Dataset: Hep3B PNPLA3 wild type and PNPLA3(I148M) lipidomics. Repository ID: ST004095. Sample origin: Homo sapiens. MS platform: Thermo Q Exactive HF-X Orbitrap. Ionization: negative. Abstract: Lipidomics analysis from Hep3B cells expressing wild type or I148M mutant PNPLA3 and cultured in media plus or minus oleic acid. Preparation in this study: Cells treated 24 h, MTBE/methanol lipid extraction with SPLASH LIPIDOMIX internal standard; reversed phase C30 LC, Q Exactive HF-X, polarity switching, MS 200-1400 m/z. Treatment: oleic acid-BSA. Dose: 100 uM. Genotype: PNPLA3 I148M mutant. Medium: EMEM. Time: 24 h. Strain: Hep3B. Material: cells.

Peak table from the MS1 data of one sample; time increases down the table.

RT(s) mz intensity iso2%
511 520.3769 1.1e5 -
512 1040.6370 1.6e5 20
512 920.5953 5.4e4 -
512 764.4992 3.6e4 -
513 355.3215 3.9e4 -
513 732.5384 3.7e4 -
514 214.3996 3.7e4 -
515 797.5169 7.2e4 -
517 761.5452 2.4e5 -
517 708.4603 4.1e4 -
518 805.4872 2.3e5 11
519 1370.7788 7.6e4 39
521 869.5338 1.1e5 19
521 691.5551 5.7e4 -
521 522.3928 3.5e4 -
522 228.9053 3.3e5 -
522 901.5458 7.1e4 -
522 831.5036 4.1e4 -
523 717.4715 4.5e4 -
523 594.4351 3.5e4 -
525 212.9644 4.9e4 -
525 899.5288 4.7e4 -
525 1167.7000 2.5e5 32
525 666.4505 1.4e5 -
525 816.5653 8.3e4 -
525 229.9054 4.5e4 -
526 842.5550 4.9e4 -
527 734.4756 2.5e5 16
527 718.5740 1.5e5 -
528 212.9103 1.8e5 -
528 815.5610 1.5e5 -
528 244.9003 3.9e4 -
529 823.5323 2.8e5 -
529 610.4452 7.6e4 -
530 264.9341 7.5e4 -
530 348.9538 7.5e4 -
530 300.9749 4.4e4 -
531 701.5838 2.6e5 17
531 719.4890 1.9e5 13
531 232.9862 1.6e5 -
